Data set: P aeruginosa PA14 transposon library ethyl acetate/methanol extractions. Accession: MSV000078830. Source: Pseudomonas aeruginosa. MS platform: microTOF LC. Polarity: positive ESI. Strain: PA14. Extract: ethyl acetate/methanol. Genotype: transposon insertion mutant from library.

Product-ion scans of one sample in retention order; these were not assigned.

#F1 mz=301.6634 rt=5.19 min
151.1208	186
159.0659	265
160.0754	457
172.0764	564
174.0925	164
175.0601	999
186.0517	305
188.0711	327
191.0637	214
197.0751	164
209.0593	192
214.0981	209
245.1032	164
299.2233	197

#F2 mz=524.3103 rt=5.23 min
98.9778	105
129.0559	86
153.1246	395
202.0001	84
205.0828	88
207.0134	101
211.1291	376
227.0996	107
263.0432	115
329.1212	107
357.1874	434
381.2619	999
397.2222	103
409.1765	94

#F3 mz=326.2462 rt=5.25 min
159.0672	141
172.0722	325
173.0804	86
175.0658	35
184.0731	101
185.0815	32
186.0849	38
186.2226	46
190.0323	29
198.0910	142
199.0967	45
224.1082	46
324.2327	237
326.2480	999

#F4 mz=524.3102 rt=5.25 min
85.0274	135
153.1256	235
171.1371	273
177.0063	115
203.0276	125
211.1290	646
227.0946	156
245.0320	258
263.1159	135
287.1165	238
305.1273	146
357.1836	999
381.2628	710
415.2284	225

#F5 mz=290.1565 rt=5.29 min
120.0291	54
130.9895	58
146.0631	53
147.0652	103
159.0703	54
175.0598	282
187.0589	96
188.0663	95
203.0862	70
209.0849	82
227.0988	115
245.1054	173
264.1201	53
288.1945	999

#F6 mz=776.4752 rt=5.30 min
71.0486	292
86.0317	281
147.0663	197
158.9941	278
245.0319	366
263.0446	243
270.1809	197
409.1678	338
415.2423	302
433.2340	197
543.2802	658
544.2994	260
561.2966	999
562.2959	250

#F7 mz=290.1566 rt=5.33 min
146.0630	29
147.0677	35
159.0686	46
160.0670	32
173.0766	21
175.0609	205
176.0694	42
188.0731	56
189.0692	34
245.1008	28
263.1160	24
288.1972	999
288.2991	21

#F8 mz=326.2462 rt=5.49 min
159.0663	190
160.0727	71
168.0756	41
172.0713	131
173.0812	41
184.0759	103
185.0154	33
185.0836	155
186.0881	113
190.0283	56
198.0844	41
221.1091	32
245.1140	31
326.2480	999

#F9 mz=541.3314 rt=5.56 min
169.0479	87
187.0574	84
197.1078	163
211.1320	376
283.2656	139
286.1818	86
340.3234	210
342.3297	89
357.1880	199
358.1891	102
371.2010	86
395.2795	370
396.2858	119
541.3384	999

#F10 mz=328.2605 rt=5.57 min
159.0655	157
172.0738	89
173.0892	49
184.0740	113
185.0157	73
185.0838	177
186.0909	68
203.0911	44
221.1127	112
245.0960	49
271.1167	84
273.1325	68
326.2485	706
328.2651	999

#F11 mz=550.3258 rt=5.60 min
85.0258	175
169.0417	154
185.0129	127
211.1311	555
221.0368	99
245.0382	99
253.1081	123
263.0481	236
287.1151	110
313.1150	101
357.1852	811
391.1700	168
407.2781	999
548.3571	144

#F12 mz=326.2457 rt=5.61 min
98.9716	37
137.0248	36
146.0254	45
153.0194	33
159.0654	221
172.0752	158
184.0763	215
185.0842	225
186.0864	64
190.0332	61
198.0921	39
245.1052	82
253.1092	50
326.2483	999

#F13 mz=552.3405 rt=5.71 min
185.0158	263
187.0567	186
211.1306	420
255.1379	154
270.1102	141
303.1799	202
305.1212	192
313.0999	154
357.1859	784
407.2703	285
409.1695	205
409.2913	999
535.3447	163
537.3580	195

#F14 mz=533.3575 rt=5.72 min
97.0650	82
107.0832	65
125.0961	41
129.0975	53
135.1172	161
153.1260	999
154.1308	74
163.1466	425
164.1542	49
171.1385	468
172.1394	74
181.1581	420
182.1599	74
199.1692	420

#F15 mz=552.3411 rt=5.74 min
171.1253	260
181.1587	214
187.0561	171
211.1293	669
239.1626	229
245.0295	194
263.0571	187
308.1206	155
340.3270	183
357.1957	657
385.2258	233
409.2910	999
413.2178	311
443.2726	179

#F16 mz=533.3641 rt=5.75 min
97.0629	86
107.0856	97
111.1145	196
135.1155	528
153.1277	999
154.1295	77
163.1476	650
164.1533	116
171.1377	503
181.1616	639
182.1607	166
199.1676	530
217.1779	65
531.3854	114

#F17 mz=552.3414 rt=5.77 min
85.0302	194
163.1450	430
199.1745	174
211.1349	608
226.1259	248
263.0536	283
263.1226	201
313.2207	182
323.1349	182
340.3227	271
341.3156	201
357.1873	604
385.2226	573
409.2928	999

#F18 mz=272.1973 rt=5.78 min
86.1032	125
103.0261	125
117.0948	138
146.0599	134
159.0674	999
172.0762	460
175.0609	292
184.0798	297
186.0779	155
187.0933	192
198.0824	146
215.1346	121
230.1502	130
270.1861	710

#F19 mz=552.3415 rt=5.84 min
211.1303	661
237.1194	150
239.1617	140
263.0429	284
263.1135	115
269.1080	115
273.1385	240
305.1291	172
329.1273	129
357.1900	825
385.2174	183
409.1670	151
409.2908	999
425.2627	118

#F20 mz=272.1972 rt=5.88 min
67.0484	91
89.0503	89
130.0672	87
144.0361	78
159.0687	363
172.0734	108
175.0651	115
184.0732	278
185.0807	308
186.0893	110
188.0623	78
229.2132	146
270.1830	460
272.2004	999

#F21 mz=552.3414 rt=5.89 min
153.1255	542
169.0509	304
171.1280	304
211.1233	278
239.1672	463
244.1338	271
273.1456	324
286.2460	265
288.2013	318
357.1871	999
385.2265	423
409.2928	549
481.8118	304
537.3610	503

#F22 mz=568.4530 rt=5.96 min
102.0956	129
123.1112	115
200.1025	75
201.1770	79
240.1494	75
284.1754	125
288.1997	109
311.2940	369
312.3010	89
313.1988	141
328.3190	101
368.3524	999
369.3537	417
568.4602	115

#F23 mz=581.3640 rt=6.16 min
136.0565	117
170.9948	134
187.0561	187
239.1623	144
298.2133	170
368.3625	414
385.2231	311
386.2276	167
435.3081	661
436.3161	200
437.3310	140
439.2446	230
563.3566	835
581.3571	999

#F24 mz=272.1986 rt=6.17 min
147.0661	136
159.0662	520
160.0683	86
162.0465	107
172.0715	311
175.0635	81
184.0754	259
185.0824	282
186.0868	125
188.0942	84
198.0940	89
270.1838	745
270.2879	94
272.2021	999

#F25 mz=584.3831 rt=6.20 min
239.1644	295
302.1747	238
311.2947	674
313.0933	163
368.3478	802
369.3534	405
383.2066	216
385.2193	632
436.3096	166
437.3278	235
438.3205	212
563.3638	310
581.3695	435
584.3874	999

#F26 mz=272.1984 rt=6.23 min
133.0472	53
159.0672	319
168.0816	57
173.0827	79
175.0629	121
184.0765	239
185.0809	113
186.0915	104
188.0712	51
198.0933	57
228.9529	39
230.1600	38
270.1853	316
272.2017	999

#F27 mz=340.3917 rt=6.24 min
111.0771	53
180.1750	73
186.0573	44
197.0841	66
198.0876	51
238.1284	57
258.1456	53
260.0848	62
273.1352	82
291.2175	49
296.3304	42
324.3508	42
340.3954	999

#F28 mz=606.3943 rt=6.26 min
133.0841	116
144.0516	83
188.1063	149
217.1120	106
260.1672	96
263.0643	103
325.1896	112
343.2500	112
416.3048	83
435.2299	79
443.2855	83
603.4219	106
604.4438	86
606.3963	999

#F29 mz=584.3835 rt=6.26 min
102.0903	93
123.1160	149
187.0620	97
239.1602	244
267.1950	133
311.3014	137
330.1973	81
368.3506	440
369.3482	161
385.2222	137
437.3249	262
438.3264	123
440.2577	105
584.3842	999

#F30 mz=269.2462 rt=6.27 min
70.0723	140
93.0700	121
105.0742	134
125.1327	274
159.0671	490
168.0730	102
172.0721	694
184.0780	999
185.0856	554
186.0881	363
198.1236	165
199.0848	140
200.1024	159
209.0823	216

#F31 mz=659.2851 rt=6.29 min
208.0240	38
227.0956	54
270.1731	48
272.1989	123
277.9499	38
289.0159	46
302.9955	40
307.0141	48
344.1749	46
371.3422	37
393.0855	41
513.1865	40
655.5738	41
659.2888	999

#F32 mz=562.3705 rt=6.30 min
85.1009	63
139.1145	106
146.0939	93
149.1296	63
153.1249	110
161.1311	63
163.1487	236
181.1570	229
182.1657	164
199.1680	333
418.7669	71
559.3885	89
560.4138	112
562.3738	999

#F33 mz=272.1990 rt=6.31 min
96.0763	52
159.0685	602
160.0741	81
172.0751	179
173.0768	100
175.0586	150
184.0755	222
185.0800	235
186.0859	235
187.1548	66
188.0679	83
198.0790	56
270.1857	293
272.1979	999

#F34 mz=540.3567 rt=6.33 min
135.9972	72
140.0634	75
211.0874	68
229.1462	63
258.1460	75
260.1725	84
273.1251	66
282.1847	61
326.2022	66
387.2435	66
446.1760	81
451.9843	88
537.8499	165
540.3563	999

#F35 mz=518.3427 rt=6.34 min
144.0747	111
166.0880	135
202.0459	108
260.1675	81
261.1760	114
288.1695	74
303.1286	98
317.2276	81
420.3859	98
422.2831	71
481.2674	91
515.3864	293
516.4314	135
518.3403	999

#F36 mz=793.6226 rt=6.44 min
150.0985	130
179.1230	83
206.1481	107
220.1705	130
221.1751	712
222.1783	121
248.1663	75
250.1756	999
251.1828	153
266.1689	172
267.1716	95
288.2051	67
362.2992	111
406.3197	140

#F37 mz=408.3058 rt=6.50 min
83.0844	86
94.0269	246
136.0667	149
150.0874	262
151.0896	105
164.1059	159
178.1164	197
206.1504	194
221.1694	243
250.1774	999
251.1803	211
256.1774	116
266.1658	181
333.2464	130

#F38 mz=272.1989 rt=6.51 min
149.0750	63
159.0675	465
160.0702	69
161.0824	49
172.0781	177
173.0815	88
175.0631	173
184.0757	362
198.0988	70
199.0938	63
245.8425	79
254.2789	76
270.1832	606
272.2015	999

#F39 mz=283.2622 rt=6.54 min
95.0854	109
120.0572	232
121.1016	93
143.0817	132
146.0630	112
152.0549	141
175.0629	214
183.0677	284
184.0731	116
186.0543	332
188.0685	123
195.1651	93
226.0991	999
227.0991	184

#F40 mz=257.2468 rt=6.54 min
91.0519	303
105.0285	337
146.0592	281
147.0662	831
148.0728	393
173.0894	393
175.0601	999
176.0663	584
184.0718	348
186.0518	763
188.0663	517
189.0867	326
201.0774	303
202.0820	270

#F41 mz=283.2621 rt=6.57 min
107.0618	80
120.0544	198
135.1094	74
146.0525	174
147.0790	86
149.1352	97
180.0769	122
183.0655	289
186.0559	313
198.0907	95
200.0664	70
226.0964	999
227.0964	176
266.1288	71

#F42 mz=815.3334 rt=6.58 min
116.0490	213
172.1168	675
193.0958	91
254.1469	132
287.0126	104
288.1909	114
313.3566	109
374.2957	83
439.1321	999
440.1342	187
441.1312	400
451.3337	86
453.3129	104
459.3353	104

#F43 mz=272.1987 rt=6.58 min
158.0951	66
159.0688	416
160.0749	90
168.0800	156
172.0736	285
175.0529	68
184.0757	396
185.0816	154
186.0919	174
187.0849	63
188.0714	133
194.0891	95
270.1852	635
272.2020	999

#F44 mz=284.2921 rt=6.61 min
88.0721	101
102.0901	106
105.0415	224
120.0514	304
174.0565	127
175.0603	485
183.0611	200
184.0727	283
186.0536	584
188.0652	290
200.0784	104
226.0967	999
227.0977	243
282.1612	382

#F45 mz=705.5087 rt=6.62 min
97.0972	95
172.1134	71
223.0596	66
284.2974	76
305.3181	82
313.2659	95
327.2384	63
343.2260	76
369.2684	76
382.3039	76
437.4397	63
563.4994	71
595.7999	105
705.5119	999

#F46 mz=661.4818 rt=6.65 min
193.1487	58
261.1652	45
268.2690	52
270.1829	39
292.2408	66
293.0041	54
322.3792	63
334.9862	44
336.9842	42
353.1933	55
378.3226	62
565.4378	50
659.3157	196
661.4854	999

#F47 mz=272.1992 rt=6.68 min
130.0646	49
159.0682	342
170.0543	44
172.0744	167
173.0824	93
174.0734	52
175.0639	48
184.0769	386
185.0783	216
186.0866	125
198.0878	87
252.7465	48
270.1870	212
272.2023	999

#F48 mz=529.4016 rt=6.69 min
161.1148	86
177.0912	61
211.1521	81
229.1581	68
253.2534	63
265.0842	66
276.1672	63
326.3286	68
349.1683	96
365.1405	76
381.2629	116
502.7135	93
527.3081	73
529.4043	999

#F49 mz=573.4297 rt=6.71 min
175.0614	37
186.0577	40
201.1228	34
212.1259	38
227.0475	52
260.1572	37
272.1941	40
273.1041	35
292.0126	40
298.2102	42
370.1517	48
474.6621	37
531.2917	52
573.4349	999

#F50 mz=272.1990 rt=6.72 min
146.0554	124
159.0678	999
160.0729	159
168.0795	274
172.0755	569
173.0823	102
175.0789	134
184.0766	528
185.0793	528
186.0842	248
196.9771	95
198.0853	108
205.9972	108
270.1821	328

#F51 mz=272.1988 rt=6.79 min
132.0725	60
145.0555	82
158.0630	48
159.0666	662
160.0670	125
172.0720	294
174.0843	58
175.0612	115
184.0751	336
185.0806	138
186.0637	133
199.0938	66
270.1876	470
272.2025	999

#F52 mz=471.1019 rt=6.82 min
116.0531	113
117.0605	67
128.1453	69
142.0694	58
172.1134	999
173.1227	159
174.1095	58
190.0608	81
255.1232	60
329.2366	60
388.2974	74
427.1824	74
468.3501	58
469.3840	76

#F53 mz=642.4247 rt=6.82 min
124.1223	94
157.0948	82
175.0950	85
178.1190	105
211.1242	108
260.1671	108
270.1937	94
283.2541	105
286.1677	91
311.3011	125
414.0578	82
471.0992	94
518.1070	108
642.4271	999

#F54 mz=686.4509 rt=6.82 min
177.1103	119
232.1274	106
239.1370	106
254.0654	90
258.1559	87
286.1760	145
330.2436	90
349.1682	90
377.2169	100
378.2004	93
437.2268	97
647.6815	113
683.5313	84
686.4502	999

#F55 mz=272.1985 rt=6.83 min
159.0671	296
160.0719	52
172.0745	341
175.0569	40
176.0747	41
184.0759	262
185.0840	55
186.0823	28
198.0868	29
199.1027	37
228.0954	31
258.1665	45
270.1841	418
272.2005	999

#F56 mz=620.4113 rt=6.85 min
136.1086	54
166.0797	58
177.1081	57
247.1034	65
288.1908	77
333.1691	54
354.3926	52
362.3929	57
380.1264	63
479.4368	57
515.7738	51
613.3376	57
617.3538	63
620.4113	999

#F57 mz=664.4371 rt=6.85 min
89.0619	66
133.0793	70
145.0786	57
147.8246	64
177.1349	46
265.1567	52
283.1736	46
289.1980	62
331.2174	50
350.9213	44
525.8398	50
558.4275	44
658.3995	47
664.4391	999

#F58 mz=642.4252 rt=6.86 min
80.0565	65
89.0559	61
144.0746	112
155.1039	87
247.2538	53
261.1758	81
283.2586	73
287.1853	51
313.3565	59
325.2701	51
421.2223	55
453.9644	73
535.2950	69
642.4265	999

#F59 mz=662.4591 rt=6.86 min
85.1008	442
89.0559	628
133.0841	942
144.0746	628
179.1243	542
188.1063	999
211.0872	514
240.2381	414
260.1672	428
283.2776	542
295.2782	400
377.2116	799
378.2439	385
558.3672	628

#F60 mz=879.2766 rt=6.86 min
116.0521	75
172.1153	265
173.1144	34
286.0376	56
471.1066	999
472.1083	267
473.1038	449
474.1049	71
475.0992	31

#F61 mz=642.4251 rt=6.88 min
107.0699	35
116.0489	43
161.0500	37
166.1043	39
177.1166	45
259.1093	37
283.2735	78
287.1530	43
341.1041	36
353.2895	37
421.2449	59
485.3367	40
578.3799	40
642.4315	999

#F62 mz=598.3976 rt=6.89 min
80.0565	47
89.0559	56
177.1132	36
183.2080	37
214.0983	36
260.1667	69
286.1817	94
314.2067	62
315.1984	37
316.0722	41
491.5006	45
545.4893	39
596.2899	112
598.3974	999

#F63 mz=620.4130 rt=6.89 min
89.0573	46
104.9828	42
133.0862	85
144.0746	89
174.0087	41
214.1170	49
219.1738	83
283.2025	41
289.1746	42
317.3295	41
443.3123	45
463.3151	46
618.0508	52
620.4116	999

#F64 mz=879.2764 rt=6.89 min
116.0521	48
172.1150	291
268.0284	38
286.0327	93
471.1066	999
472.1056	200
473.1048	532
474.1087	98
475.0978	38

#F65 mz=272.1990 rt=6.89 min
93.0639	51
130.0645	37
146.0630	62
159.0664	398
172.0760	168
173.0827	59
175.0614	77
176.0748	51
184.0771	213
185.0831	99
186.0876	70
198.0903	64
270.1859	224
272.2008	999

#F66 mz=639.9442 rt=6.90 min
133.0253	610
133.0914	491
162.0547	474
166.0879	694
233.0704	593
261.1655	677
283.2669	999
295.0702	491
341.2354	948
347.1463	643
371.2559	745
457.3193	559
482.2602	542
636.9070	593

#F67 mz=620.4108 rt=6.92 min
89.0607	56
125.1398	15
144.0745	37
166.0903	40
243.1216	16
266.1644	17
286.1762	15
303.2059	16
376.8154	21
377.2190	15
477.3733	19
569.2947	16
600.4771	18
620.4168	999

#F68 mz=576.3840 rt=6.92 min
127.1443	42
221.1315	33
286.1816	40
288.1976	34
289.1979	49
296.1989	33
347.1642	35
407.1992	35
409.1695	33
431.2100	38
506.1634	40
529.3975	33
538.3259	65
576.3870	999

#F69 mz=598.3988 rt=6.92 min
89.0595	40
175.0612	34
257.1737	32
260.1668	46
270.1832	32
286.1811	96
302.2078	44
377.2115	30
417.2156	29
441.7433	29
477.2897	33
595.3648	44
596.2888	71
598.4005	999

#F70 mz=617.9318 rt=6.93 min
89.0598	544
144.0745	999
157.1028	307
168.0652	386
177.1081	307
188.1062	297
288.2064	326
333.1807	307
371.2435	317
455.3642	336
520.0093	307
552.3137	346
614.3482	346
615.4235	307

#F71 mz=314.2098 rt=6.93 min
146.0577	269
159.0743	159
174.0527	261
175.0621	437
176.0624	127
184.0717	197
186.0600	145
188.0665	168
189.0779	165
202.0728	188
224.0987	177
260.0586	443
300.2347	182
314.2144	999

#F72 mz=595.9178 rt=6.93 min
127.1371	333
133.0861	999
144.0730	370
175.0612	296
184.0717	324
188.1018	277
199.1076	481
255.2352	296
286.1708	416
325.2700	342
377.2024	351
560.1911	351
572.4014	361
592.3669	296

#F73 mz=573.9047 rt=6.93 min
89.0498	725
133.0841	588
155.1003	999
174.0591	705
188.1150	588
221.1355	705
273.1037	979
276.1247	666
333.1971	607
341.2218	685
364.2639	705
421.2353	725
543.4010	725
555.2086	842

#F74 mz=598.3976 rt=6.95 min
166.0880	17
187.0763	15
264.1616	16
303.1508	16
324.2251	19
333.2044	21
357.1341	11
421.2358	16
439.9773	14
441.3287	18
465.2796	22
471.3212	13
533.2476	12
598.4027	999

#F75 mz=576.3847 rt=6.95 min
89.0620	36
122.0293	38
137.0547	36
147.1204	35
166.0880	97
232.8858	30
243.1617	39
403.2733	32
443.2993	31
456.8623	30
466.5453	29
502.4424	29
569.3715	33
576.3871	999

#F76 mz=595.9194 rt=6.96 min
88.0483	824
89.0620	799
109.0977	699
144.0747	974
166.0880	999
283.1814	749
302.1639	649
391.2047	799
391.7470	749
394.3629	674
421.2489	799
479.2419	649
508.8061	874
516.3535	824

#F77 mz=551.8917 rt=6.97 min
71.0844	770
144.0747	687
239.1199	604
244.1268	937
249.1620	791
250.1692	791
278.2794	999
313.3004	541
381.1964	458
429.2670	604
440.2581	583
513.3597	458
525.2943	666
544.8945	687

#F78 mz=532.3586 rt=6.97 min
81.0635	50
130.1592	59
166.0880	71
183.2082	40
221.1317	42
258.1562	40
283.2457	54
348.0142	56
393.1992	40
516.3970	52
525.3143	46
532.3592	999

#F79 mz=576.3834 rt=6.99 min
177.1167	37
230.0152	21
251.1588	19
291.1090	26
294.1731	20
295.9907	21
357.2784	23
377.2117	37
413.2802	25
471.3485	22
537.3180	66
543.2700	27
569.2950	19
576.3878	999

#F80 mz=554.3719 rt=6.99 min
81.0290	50
89.0559	39
195.0988	35
211.0965	41
239.1231	37
291.8817	44
377.2019	45
481.2670	42
511.3826	32
550.6247	47
551.3890	163
551.6298	54
552.3903	50
554.3736	999

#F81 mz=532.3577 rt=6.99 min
133.0841	78
137.1367	41
153.1336	50
177.1082	47
217.1497	34
219.1738	43
229.1588	40
255.1593	34
289.1508	40
351.1960	36
359.2933	41
437.5203	37
525.2847	46
532.3575	999

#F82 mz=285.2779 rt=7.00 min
105.0351	107
146.0610	331
147.0655	282
158.0577	169
159.0647	389
162.0547	129
175.0621	579
183.0614	110
186.0557	999
187.0566	211
188.0714	405
198.0940	294
200.0726	300
201.0774	239

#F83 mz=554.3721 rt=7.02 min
144.0744	60
161.0742	26
205.1286	30
274.1790	30
287.1851	27
314.1805	30
324.9710	35
523.2700	30
533.4380	27
550.6251	38
551.3824	27
551.6276	44
552.6092	27
554.3739	999

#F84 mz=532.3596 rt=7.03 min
150.0648	47
164.1466	45
166.0877	107
188.0712	43
198.1324	46
243.1513	42
258.1865	71
276.1447	43
289.2086	54
357.2298	47
375.1960	43
377.2292	78
387.3055	42
532.3621	999

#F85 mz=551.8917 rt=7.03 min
210.0788	504
241.1576	271
259.1707	289
260.1567	420
298.3457	999
313.1801	551
314.2001	317
343.1907	280
349.2751	355
363.2425	299
377.2203	495
381.2578	355
525.2695	280
549.4858	457

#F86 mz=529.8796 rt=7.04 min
70.0616	716
85.0949	735
89.0558	999
144.0785	754
174.0505	678
184.0889	603
219.1736	678
276.1563	754
340.2215	603
341.1627	603
406.2734	641
457.2838	641
463.2461	716
466.5032	943

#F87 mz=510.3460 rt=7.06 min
73.0647	93
116.0557	72
123.0381	62
135.1138	69
172.1197	115
180.1750	89
256.1218	110
258.1558	89
260.1567	62
377.2529	67
381.2206	67
395.2868	77
507.3664	151
510.3430	999

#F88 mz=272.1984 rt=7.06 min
159.0673	479
160.0690	51
162.0464	46
172.0724	209
173.0781	111
175.0637	45
176.0651	32
184.0759	208
185.0797	287
186.0847	59
200.1036	52
231.1184	46
270.1889	317
272.2003	999

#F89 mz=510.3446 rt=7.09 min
109.1042	84
116.0557	60
172.1135	60
175.0949	60
177.1080	60
186.0748	66
205.1926	66
258.1456	99
299.3446	70
470.3752	60
471.2928	56
493.4524	62
508.5696	101
510.3494	999

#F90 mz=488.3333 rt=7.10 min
89.0558	123
95.0854	111
160.0807	126
320.0831	123
362.2096	262
402.2436	174
417.2553	101
427.3535	89
451.2927	98
473.3430	111
485.1759	82
486.3841	111
486.4865	89
488.3369	999

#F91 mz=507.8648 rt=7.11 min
105.0742	742
133.0840	856
153.1177	856
218.1275	999
242.1188	542
254.0450	828
296.3634	885
318.2838	770
338.6714	599
377.2238	770
378.2148	828
399.2507	799
461.2865	885
472.4143	856
